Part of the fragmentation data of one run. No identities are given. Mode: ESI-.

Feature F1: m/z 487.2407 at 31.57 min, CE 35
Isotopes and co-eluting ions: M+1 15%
340.352 -- 32, 358.340 -- 56, 469.322 -- 100

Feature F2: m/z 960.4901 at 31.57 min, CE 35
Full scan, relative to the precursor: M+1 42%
420.356 -- 36, 424.328 -- 7, 442.385 -- 16, 509.471 -- 7, 521.284 -- 10, 522.322 -- 8,
534.442 -- 7, 539.347 -- 19, 556.449 -- 12, 574.312 -- 17, 693.452 -- 12, 912.509 -- 13,
913.506 -- 8, 930.526 -- 100, 931.548 -- 53, 942.484 -- 84, 943.509 -- 65, 944.469 -- 10

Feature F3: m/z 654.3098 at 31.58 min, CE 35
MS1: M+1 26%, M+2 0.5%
222.146 -- 5, 240.159 -- 14, 241.222 -- 5, 337.166 -- 8, 355.261 -- 13, 452.302 -- 11,
453.341 -- 7, 470.306 -- 64, 471.426 -- 26, 522.331 -- 6, 539.341 -- 35, 540.442 -- 22,
615.047 -- 4, 618.415 -- 7, 619.413 -- 6, 636.372 -- 100, 637.323 -- 92, 638.327 -- 17

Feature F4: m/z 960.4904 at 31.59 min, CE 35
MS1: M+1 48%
420.325 -- 27, 424.353 -- 5, 442.263 -- 12, 492.293 -- 3, 504.377 -- 5, 509.307 -- 5,
521.250 -- 6, 522.343 -- 6, 534.298 -- 5, 539.246 -- 14, 556.465 -- 7, 574.354 -- 12,
693.502 -- 9, 806.471 -- 3, 912.443 -- 13, 930.535 -- 100, 942.452 -- 69, 943.459 -- 17

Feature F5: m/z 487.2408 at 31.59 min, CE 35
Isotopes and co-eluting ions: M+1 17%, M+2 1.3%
340.265 -- 35, 358.293 -- 61, 469.364 -- 100

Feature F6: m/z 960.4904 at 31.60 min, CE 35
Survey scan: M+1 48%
420.334 -- 34, 421.383 -- 6, 424.370 -- 8, 442.293 -- 14, 521.276 -- 6, 522.246 -- 9,
534.392 -- 6, 539.371 -- 16, 556.348 -- 11, 574.436 -- 15, 693.400 -- 8, 912.564 -- 16,
926.563 -- 6, 930.585 -- 100, 931.540 -- 52, 942.507 -- 78, 943.478 -- 65, 944.564 -- 10

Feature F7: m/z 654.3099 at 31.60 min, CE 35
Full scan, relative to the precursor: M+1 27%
222.166 -- 6, 240.115 -- 14, 241.179 -- 5, 337.193 -- 11, 355.275 -- 9, 356.318 -- 5,
452.256 -- 8, 453.358 -- 8, 470.307 -- 57, 471.320 -- 29, 503.331 -- 4, 522.373 -- 8,
523.308 -- 4, 539.364 -- 32, 540.385 -- 22, 636.403 -- 100, 637.367 -- 88, 638.472 -- 17

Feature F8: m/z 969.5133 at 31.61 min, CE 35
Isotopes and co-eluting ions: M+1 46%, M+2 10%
568.429 -- 2, 598.385 -- 3, 604.377 -- 3, 700.424 -- 25, 921.537 -- 5, 939.548 -- 21,
951.458 -- 100

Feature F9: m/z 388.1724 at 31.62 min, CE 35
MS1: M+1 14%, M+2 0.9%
128.021 -- 12, 239.133 -- 6, 241.076 -- 100, 257.141 -- 7, 259.234 -- 2, 308.250 -- 4,
352.186 -- 18, 370.192 -- 31

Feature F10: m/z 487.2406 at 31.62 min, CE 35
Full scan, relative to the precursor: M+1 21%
340.256 -- 37, 358.241 -- 65, 469.327 -- 100

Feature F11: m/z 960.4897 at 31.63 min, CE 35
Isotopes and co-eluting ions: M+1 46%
420.402 -- 25, 424.318 -- 6, 442.269 -- 10, 491.313 -- 6, 509.332 -- 6, 521.094 -- 8,
522.366 -- 7, 534.350 -- 6, 539.439 -- 14, 556.439 -- 8, 574.380 -- 12, 693.407 -- 7,
806.402 -- 5, 912.522 -- 13, 924.509 -- 3, 930.516 -- 100, 942.486 -- 70, 943.448 -- 14

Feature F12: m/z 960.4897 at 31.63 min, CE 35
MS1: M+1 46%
420.315 -- 39, 442.389 -- 14, 504.300 -- 7, 509.296 -- 6, 521.264 -- 7, 522.279 -- 8,
539.315 -- 20, 556.438 -- 9, 574.376 -- 16, 693.431 -- 10, 912.498 -- 14, 913.524 -- 10,
926.524 -- 12, 930.563 -- 100, 931.629 -- 55, 942.532 -- 82, 943.486 -- 79, 944.561 -- 12

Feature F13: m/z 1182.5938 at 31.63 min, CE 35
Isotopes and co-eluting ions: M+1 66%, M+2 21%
1067.572 -- 5, 1084.449 -- 5, 1103.631 -- 6, 1120.580 -- 12, 1138.630 -- 2, 1147.578 -- 25,
1164.537 -- 100, 1165.561 -- 5

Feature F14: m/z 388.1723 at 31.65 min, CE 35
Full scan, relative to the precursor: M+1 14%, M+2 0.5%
128.065 -- 12, 239.126 -- 7, 241.111 -- 100, 257.158 -- 6, 259.219 -- 2, 308.256 -- 3,
352.270 -- 18, 370.191 -- 28

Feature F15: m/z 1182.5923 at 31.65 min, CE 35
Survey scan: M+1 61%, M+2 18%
1067.719 -- 5, 1084.629 -- 3, 1102.623 -- 2, 1103.687 -- 8, 1120.565 -- 12, 1138.781 -- 2,
1146.989 -- 6, 1147.594 -- 25, 1164.554 -- 100, 1165.674 -- 5

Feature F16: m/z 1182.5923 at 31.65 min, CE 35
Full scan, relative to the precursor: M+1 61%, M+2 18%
1067.630 -- 8, 1084.588 -- 3, 1085.448 -- 3, 1103.571 -- 5, 1104.620 -- 3, 1120.563 -- 11,
1121.580 -- 5, 1138.628 -- 3, 1146.855 -- 4, 1147.590 -- 24, 1148.616 -- 12, 1164.567 -- 100,
1165.553 -- 45

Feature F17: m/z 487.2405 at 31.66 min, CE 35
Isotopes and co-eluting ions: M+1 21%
340.286 -- 27, 341.323 -- 7, 358.294 -- 52, 359.396 -- 10, 469.332 -- 100, 470.283 -- 26

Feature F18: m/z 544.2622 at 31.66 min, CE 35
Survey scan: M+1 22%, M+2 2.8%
184.082 -- 2, 202.090 -- 2, 298.302 -- 2, 397.334 -- 45, 415.300 -- 100, 526.327 -- 56

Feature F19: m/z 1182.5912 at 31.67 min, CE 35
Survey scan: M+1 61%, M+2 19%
1067.538 -- 6, 1084.504 -- 2, 1103.629 -- 8, 1120.611 -- 12, 1138.561 -- 3, 1146.825 -- 4,
1147.595 -- 26, 1164.553 -- 100, 1165.572 -- 4

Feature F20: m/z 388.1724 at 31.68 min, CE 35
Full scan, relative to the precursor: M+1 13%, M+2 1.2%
128.005 -- 13, 239.146 -- 6, 241.118 -- 100, 257.075 -- 7, 259.102 -- 3, 308.220 -- 4,
352.147 -- 19, 370.190 -- 30

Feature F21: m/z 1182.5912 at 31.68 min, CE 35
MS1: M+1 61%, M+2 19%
1067.596 -- 5, 1068.712 -- 2, 1084.587 -- 2, 1103.600 -- 6, 1104.701 -- 2, 1120.625 -- 9,
1121.586 -- 6, 1138.615 -- 3, 1147.508 -- 27, 1148.540 -- 11, 1164.556 -- 100, 1165.530 -- 40,
1166.653 -- 3

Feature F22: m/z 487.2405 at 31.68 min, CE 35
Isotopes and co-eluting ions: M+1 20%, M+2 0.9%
340.281 -- 29, 341.361 -- 7, 358.302 -- 52, 359.297 -- 12, 469.339 -- 100, 470.296 -- 32

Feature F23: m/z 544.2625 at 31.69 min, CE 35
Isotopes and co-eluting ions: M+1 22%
184.093 -- 2, 202.172 -- 4, 298.055 -- 2, 358.387 -- 2, 397.293 -- 51, 415.292 -- 100,
526.280 -- 59

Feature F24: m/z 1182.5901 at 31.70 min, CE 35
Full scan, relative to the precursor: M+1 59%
1067.570 -- 7, 1068.607 -- 3, 1085.571 -- 2, 1103.635 -- 5, 1104.631 -- 3, 1120.620 -- 9,
1121.725 -- 4, 1138.609 -- 3, 1146.735 -- 2, 1147.580 -- 25, 1148.589 -- 8, 1164.589 -- 100,
1165.577 -- 40, 1166.529 -- 2

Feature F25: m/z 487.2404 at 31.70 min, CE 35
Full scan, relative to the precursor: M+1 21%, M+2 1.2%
340.272 -- 29, 341.377 -- 10, 358.296 -- 54, 359.316 -- 17, 469.312 -- 100, 470.295 -- 43

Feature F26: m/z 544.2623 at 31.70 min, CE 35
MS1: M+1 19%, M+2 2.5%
202.158 -- 3, 298.249 -- 3, 397.294 -- 47, 415.293 -- 100, 526.289 -- 57, 534.720 -- 3

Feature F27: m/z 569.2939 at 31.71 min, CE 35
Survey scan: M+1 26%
418.362 -- 2, 436.349 -- 35, 440.377 -- 4, 454.330 -- 100, 507.349 -- 2, 508.415 -- 2,
533.362 -- 5, 551.374 -- 92, 552.328 -- 4

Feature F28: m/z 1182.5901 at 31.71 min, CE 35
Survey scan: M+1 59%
1068.602 -- 6, 1104.585 -- 5, 1121.603 -- 10, 1122.633 -- 4, 1139.587 -- 3, 1147.953 -- 5,
1148.619 -- 22, 1149.616 -- 5, 1165.605 -- 100, 1166.586 -- 22

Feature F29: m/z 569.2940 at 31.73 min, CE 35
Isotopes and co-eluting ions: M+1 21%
228.060 -- 2, 418.411 -- 2, 436.370 -- 31, 440.446 -- 5, 454.332 -- 100, 508.446 -- 2,
533.310 -- 6, 551.371 -- 98, 552.282 -- 4

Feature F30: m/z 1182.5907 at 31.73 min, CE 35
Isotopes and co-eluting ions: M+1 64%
1068.562 -- 5, 1104.586 -- 5, 1121.514 -- 10, 1122.570 -- 2, 1139.545 -- 3, 1148.461 -- 27,
1149.617 -- 5, 1165.568 -- 100, 1166.579 -- 22

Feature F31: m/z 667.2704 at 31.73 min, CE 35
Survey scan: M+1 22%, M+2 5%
242.183 -- 3, 256.197 -- 5, 282.074 -- 4, 300.304 -- 3, 330.312 -- 18, 396.463 -- 4,
410.392 -- 14, 440.247 -- 85, 569.298 -- 100, 648.207 -- 6, 649.238 -- 5

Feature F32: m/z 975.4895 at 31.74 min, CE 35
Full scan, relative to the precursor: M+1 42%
601.301 -- 15, 828.395 -- 15, 829.934 -- 12, 848.354 -- 18, 855.124 -- 8, 869.120 -- 8,
872.514 -- 9, 877.434 -- 20, 886.132 -- 11, 887.370 -- 11, 895.533 -- 55, 898.510 -- 14,
923.510 -- 13, 930.876 -- 13, 941.434 -- 67, 956.635 -- 42, 957.560 -- 100, 958.504 -- 31

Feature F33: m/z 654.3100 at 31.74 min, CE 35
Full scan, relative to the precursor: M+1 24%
222.209 -- 4, 240.183 -- 9, 337.186 -- 7, 355.277 -- 9, 452.289 -- 9, 453.296 -- 4,
470.350 -- 55, 471.409 -- 12, 503.399 -- 4, 522.358 -- 5, 539.394 -- 33, 540.371 -- 11,
618.393 -- 4, 619.346 -- 4, 624.347 -- 3, 636.354 -- 100, 637.367 -- 52, 638.384 -- 7

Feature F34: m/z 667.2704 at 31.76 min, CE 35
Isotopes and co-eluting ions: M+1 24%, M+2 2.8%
256.131 -- 5, 282.281 -- 4, 330.284 -- 18, 396.296 -- 4, 410.281 -- 17, 440.339 -- 87,
569.365 -- 100, 648.150 -- 6, 649.301 -- 3

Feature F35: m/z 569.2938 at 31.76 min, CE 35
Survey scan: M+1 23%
228.041 -- 2, 340.348 -- 2, 436.437 -- 36, 440.313 -- 6, 454.436 -- 100, 507.612 -- 2,
533.447 -- 5, 551.352 -- 96, 552.314 -- 5

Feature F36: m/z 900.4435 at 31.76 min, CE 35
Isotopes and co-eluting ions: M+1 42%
466.356 -- 2, 484.343 -- 3, 615.407 -- 2, 708.456 -- 4, 726.386 -- 15, 744.569 -- 3,
768.518 -- 5, 785.502 -- 4, 840.511 -- 3, 847.486 -- 5, 858.501 -- 7, 864.796 -- 6,
865.534 -- 35, 866.498 -- 7, 881.975 -- 4, 882.577 -- 48, 883.487 -- 100

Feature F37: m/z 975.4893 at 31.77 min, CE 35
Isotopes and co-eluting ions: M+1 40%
552.924 -- 16, 685.517 -- 15, 741.478 -- 17, 762.490 -- 13, 801.789 -- 14, 877.351 -- 68,
895.538 -- 36, 900.607 -- 13, 915.586 -- 20, 923.481 -- 23, 931.536 -- 21, 938.948 -- 33,
939.667 -- 24, 940.497 -- 26, 941.528 -- 46, 956.557 -- 39, 957.522 -- 100, 958.513 -- 64

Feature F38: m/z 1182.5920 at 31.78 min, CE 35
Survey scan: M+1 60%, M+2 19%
1068.649 -- 5, 1085.577 -- 2, 1104.593 -- 5, 1121.585 -- 11, 1122.569 -- 3, 1139.694 -- 2,
1147.956 -- 6, 1148.618 -- 22, 1149.616 -- 5, 1165.573 -- 100, 1166.572 -- 22

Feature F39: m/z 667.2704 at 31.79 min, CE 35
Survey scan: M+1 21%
242.244 -- 3, 256.157 -- 5, 282.216 -- 4, 330.331 -- 18, 396.342 -- 5, 410.279 -- 17,
422.248 -- 2, 440.226 -- 79, 569.384 -- 100, 648.142 -- 2, 649.310 -- 3

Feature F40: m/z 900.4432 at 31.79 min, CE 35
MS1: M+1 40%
484.348 -- 3, 615.403 -- 2, 708.359 -- 5, 726.480 -- 15, 744.449 -- 2, 768.537 -- 4,
785.453 -- 4, 840.542 -- 3, 847.575 -- 4, 858.486 -- 8, 864.686 -- 7, 865.485 -- 35,
866.498 -- 9, 882.496 -- 51, 883.468 -- 100

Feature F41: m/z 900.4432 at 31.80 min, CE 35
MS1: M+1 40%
484.404 -- 4, 708.461 -- 4, 726.404 -- 13, 727.405 -- 6, 744.498 -- 3, 768.415 -- 5,
769.561 -- 3, 785.534 -- 4, 840.610 -- 2, 841.553 -- 2, 847.541 -- 3, 848.601 -- 3,
858.543 -- 7, 865.399 -- 34, 866.503 -- 18, 882.662 -- 56, 883.527 -- 100, 884.461 -- 33

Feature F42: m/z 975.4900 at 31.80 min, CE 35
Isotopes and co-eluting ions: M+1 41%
495.468 -- 16, 647.681 -- 13, 711.483 -- 14, 801.325 -- 21, 840.695 -- 17, 878.075 -- 56,
879.524 -- 30, 895.521 -- 42, 897.350 -- 21, 913.361 -- 18, 923.508 -- 45, 926.886 -- 65,
941.285 -- 64, 944.201 -- 15, 946.052 -- 22, 951.968 -- 23, 956.816 -- 33, 957.587 -- 100

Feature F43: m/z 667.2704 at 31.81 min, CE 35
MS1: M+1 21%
242.193 -- 3, 256.233 -- 6, 282.171 -- 5, 330.299 -- 22, 331.347 -- 4, 396.403 -- 4,
397.448 -- 2, 410.332 -- 15, 411.402 -- 6, 440.270 -- 92, 441.255 -- 26, 569.352 -- 100,
570.338 -- 38

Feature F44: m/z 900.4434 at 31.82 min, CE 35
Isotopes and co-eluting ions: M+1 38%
466.217 -- 2, 484.373 -- 4, 708.415 -- 5, 726.517 -- 14, 768.488 -- 4, 785.458 -- 5,
840.461 -- 3, 847.512 -- 4, 848.404 -- 2, 858.495 -- 8, 864.585 -- 5, 865.508 -- 34,
866.526 -- 6, 882.502 -- 49, 883.488 -- 100

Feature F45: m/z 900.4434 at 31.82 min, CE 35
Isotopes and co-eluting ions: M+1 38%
484.377 -- 3, 708.349 -- 4, 726.440 -- 12, 727.437 -- 4, 744.450 -- 3, 768.561 -- 3,
785.565 -- 3, 847.481 -- 3, 848.482 -- 3, 858.491 -- 7, 859.579 -- 3, 864.655 -- 4,
865.538 -- 28, 866.472 -- 17, 867.506 -- 3, 882.557 -- 41, 883.518 -- 100, 884.575 -- 31

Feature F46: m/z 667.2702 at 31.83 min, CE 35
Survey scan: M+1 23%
242.210 -- 3, 256.200 -- 6, 282.154 -- 4, 330.281 -- 22, 331.265 -- 5, 396.366 -- 4,
410.344 -- 14, 411.395 -- 6, 440.294 -- 96, 441.278 -- 29, 569.355 -- 100, 570.395 -- 44

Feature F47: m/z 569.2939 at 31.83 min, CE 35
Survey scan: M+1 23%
436.348 -- 28, 437.404 -- 7, 440.328 -- 6, 454.387 -- 91, 455.396 -- 21, 533.433 -- 6,
551.348 -- 100, 552.356 -- 29

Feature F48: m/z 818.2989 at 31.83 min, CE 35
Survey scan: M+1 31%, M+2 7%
348.128 -- 6, 392.290 -- 4, 658.432 -- 3, 676.391 -- 18, 702.396 -- 4, 720.377 -- 100,
800.484 -- 2

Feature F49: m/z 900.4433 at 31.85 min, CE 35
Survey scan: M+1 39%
484.294 -- 3, 615.473 -- 3, 708.496 -- 3, 726.419 -- 13, 727.530 -- 5, 744.542 -- 3,
768.463 -- 4, 785.536 -- 3, 848.454 -- 4, 858.496 -- 6, 859.607 -- 3, 864.608 -- 5,
865.549 -- 29, 866.539 -- 21, 867.502 -- 3, 882.629 -- 53, 883.541 -- 100, 884.521 -- 32

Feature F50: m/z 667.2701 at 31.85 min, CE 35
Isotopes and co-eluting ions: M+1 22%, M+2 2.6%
242.221 -- 2, 256.224 -- 5, 282.239 -- 4, 330.328 -- 20, 331.342 -- 3, 396.326 -- 3,
410.318 -- 16, 411.442 -- 3, 440.291 -- 86, 441.323 -- 17, 569.275 -- 100, 570.446 -- 25

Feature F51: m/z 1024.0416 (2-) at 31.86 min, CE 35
963.344 -- 2, 971.363 -- 4, 972.336 -- 21, 984.334 -- 100, 993.351 -- 7, 1874.946 -- 6,
1876.077 -- 5, 1993.788 -- 3

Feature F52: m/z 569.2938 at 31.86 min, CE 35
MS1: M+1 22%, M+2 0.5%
228.145 -- 3, 436.363 -- 29, 437.444 -- 9, 440.352 -- 6, 454.333 -- 87, 455.330 -- 21,
508.397 -- 3, 533.399 -- 6, 534.386 -- 2, 551.361 -- 100, 552.337 -- 30

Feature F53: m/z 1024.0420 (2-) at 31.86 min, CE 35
971.395 -- 4, 972.183 -- 21, 984.119 -- 100, 993.075 -- 5, 1006.101 -- 5, 1874.981 -- 8

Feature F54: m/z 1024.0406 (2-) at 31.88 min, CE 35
963.387 -- 2, 971.349 -- 3, 972.365 -- 26, 984.328 -- 100, 993.361 -- 8, 1006.303 -- 3,
1874.952 -- 5, 1876.035 -- 5, 1991.888 -- 8

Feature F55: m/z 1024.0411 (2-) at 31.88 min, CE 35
971.294 -- 4, 972.234 -- 23, 975.408 -- 2, 984.129 -- 100, 984.787 -- 6, 993.172 -- 8,
1006.009 -- 3, 1875.013 -- 13, 1988.815 -- 3

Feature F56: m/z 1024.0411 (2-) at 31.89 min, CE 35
971.387 -- 4, 972.445 -- 22, 973.199 -- 3, 984.402 -- 100, 985.139 -- 24, 993.389 -- 6,
1006.752 -- 3, 1875.010 -- 4, 1876.025 -- 5

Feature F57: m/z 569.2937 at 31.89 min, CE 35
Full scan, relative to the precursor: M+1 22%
340.308 -- 2, 436.382 -- 30, 437.320 -- 8, 440.370 -- 5, 454.348 -- 88, 455.373 -- 23,
508.520 -- 2, 533.327 -- 5, 551.359 -- 100, 552.338 -- 31

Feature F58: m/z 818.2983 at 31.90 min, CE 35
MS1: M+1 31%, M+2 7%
348.332 -- 8, 392.141 -- 3, 495.325 -- 2, 658.358 -- 3, 676.376 -- 21, 702.345 -- 4,
720.356 -- 100, 800.345 -- 3

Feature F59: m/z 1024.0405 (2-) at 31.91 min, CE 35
963.337 -- 3, 971.501 -- 3, 972.427 -- 19, 984.362 -- 100, 993.294 -- 5, 1875.022 -- 5,
1875.974 -- 4, 1987.961 -- 6

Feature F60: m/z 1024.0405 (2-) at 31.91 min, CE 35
963.115 -- 3, 971.134 -- 4, 972.170 -- 22, 975.287 -- 2, 984.167 -- 100, 993.185 -- 6,
1006.119 -- 4, 1874.969 -- 10

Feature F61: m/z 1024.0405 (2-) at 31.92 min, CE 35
963.461 -- 2, 972.071 -- 14, 972.877 -- 16, 975.889 -- 2, 984.448 -- 100, 985.134 -- 23,
993.428 -- 6, 994.167 -- 2, 1006.388 -- 3, 1874.948 -- 4, 1876.010 -- 7, 1876.944 -- 3

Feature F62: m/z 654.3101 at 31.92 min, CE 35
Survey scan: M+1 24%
222.204 -- 4, 240.208 -- 10, 337.212 -- 6, 355.302 -- 9, 452.326 -- 8, 453.348 -- 2,
470.296 -- 45, 503.466 -- 4, 521.293 -- 3, 522.408 -- 3, 539.379 -- 35, 606.344 -- 2,
618.386 -- 5, 624.509 -- 3, 636.397 -- 100, 637.302 -- 18, 644.521 -- 19

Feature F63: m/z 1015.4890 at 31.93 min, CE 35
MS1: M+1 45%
458.246 -- 8, 673.472 -- 5, 684.462 -- 6, 710.460 -- 6, 754.478 -- 10, 758.458 -- 8,
770.485 -- 15, 788.408 -- 100, 850.533 -- 4, 894.557 -- 20, 907.521 -- 4, 937.567 -- 14,
963.503 -- 8, 981.477 -- 37, 984.262 -- 8, 985.481 -- 45, 997.464 -- 62, 998.531 -- 7

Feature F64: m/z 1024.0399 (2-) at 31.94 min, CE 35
963.364 -- 2, 971.641 -- 6, 972.470 -- 20, 973.214 -- 3, 984.424 -- 100, 985.141 -- 22,
993.392 -- 7, 994.240 -- 2, 1874.990 -- 4, 1875.939 -- 7, 1876.968 -- 2, 1951.689 -- 3,
1992.887 -- 2

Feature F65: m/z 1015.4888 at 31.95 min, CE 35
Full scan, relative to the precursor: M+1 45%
458.240 -- 9, 667.435 -- 6, 710.641 -- 6, 754.517 -- 6, 758.522 -- 9, 770.320 -- 13,
781.616 -- 5, 788.484 -- 100, 850.505 -- 5, 894.545 -- 19, 907.613 -- 5, 937.530 -- 13,
963.384 -- 5, 981.622 -- 34, 984.297 -- 21, 985.483 -- 36, 997.431 -- 56, 998.581 -- 7

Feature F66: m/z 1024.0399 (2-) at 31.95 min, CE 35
963.943 -- 2, 972.929 -- 19, 973.708 -- 3, 984.318 -- 6, 985.050 -- 100, 993.595 -- 3,
994.323 -- 5, 1007.270 -- 2, 1875.972 -- 4, 1877.019 -- 6

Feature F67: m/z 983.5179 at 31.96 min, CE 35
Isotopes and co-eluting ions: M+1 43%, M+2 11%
355.327 -- 5, 554.426 -- 14, 570.458 -- 3, 655.501 -- 16, 667.416 -- 16, 668.479 -- 10,
685.476 -- 100, 755.493 -- 4, 782.399 -- 4, 822.544 -- 6, 834.460 -- 6, 852.460 -- 24,
853.541 -- 4, 948.449 -- 5, 953.521 -- 30, 964.800 -- 5, 965.538 -- 58, 966.537 -- 24

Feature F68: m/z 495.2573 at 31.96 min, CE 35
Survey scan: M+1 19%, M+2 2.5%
210.113 -- 8, 228.148 -- 10, 266.245 -- 11, 320.316 -- 2, 362.307 -- 4, 380.309 -- 100,
451.425 -- 2, 452.356 -- 4, 477.277 -- 29

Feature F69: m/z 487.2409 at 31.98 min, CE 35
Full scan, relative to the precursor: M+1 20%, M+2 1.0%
223.115 -- 2, 340.265 -- 33, 358.349 -- 53, 468.532 -- 16, 469.313 -- 100

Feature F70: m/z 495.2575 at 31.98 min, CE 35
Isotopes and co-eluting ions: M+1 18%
210.118 -- 9, 228.165 -- 10, 266.259 -- 13, 362.296 -- 6, 380.268 -- 100, 451.414 -- 3,
452.362 -- 3, 477.362 -- 29

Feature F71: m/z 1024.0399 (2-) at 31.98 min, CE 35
972.035 -- 4, 972.913 -- 16, 984.904 -- 100, 993.575 -- 4, 994.291 -- 3, 1006.834 -- 2,
1876.004 -- 5, 1877.041 -- 4

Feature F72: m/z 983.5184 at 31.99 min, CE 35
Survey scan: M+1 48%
355.186 -- 8, 439.447 -- 4, 457.359 -- 4, 554.444 -- 11, 655.522 -- 15, 667.465 -- 19,
668.392 -- 6, 685.409 -- 100, 755.532 -- 5, 822.422 -- 5, 834.596 -- 6, 852.405 -- 27,
853.500 -- 5, 948.515 -- 5, 953.545 -- 31, 964.946 -- 7, 965.564 -- 57, 966.527 -- 28

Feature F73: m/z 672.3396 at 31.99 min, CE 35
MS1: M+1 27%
370.272 -- 23, 397.353 -- 2, 415.249 -- 100, 469.374 -- 3, 512.390 -- 14, 513.544 -- 8,
526.252 -- 3, 553.438 -- 2, 556.319 -- 4, 557.407 -- 17, 597.393 -- 15, 622.335 -- 5,
623.168 -- 3, 628.474 -- 11, 636.431 -- 3, 650.399 -- 2, 654.398 -- 36

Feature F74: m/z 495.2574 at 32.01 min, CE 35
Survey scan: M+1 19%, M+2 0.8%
210.123 -- 9, 228.130 -- 11, 266.250 -- 11, 362.352 -- 5, 380.286 -- 100, 438.422 -- 2,
451.444 -- 2, 477.358 -- 25

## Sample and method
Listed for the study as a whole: food metagenome, blank sample
Acquired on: LTQ-FT (Thermo Fisher Scientific)
This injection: organism: food metagenome; food: Cheeses (processed)
Data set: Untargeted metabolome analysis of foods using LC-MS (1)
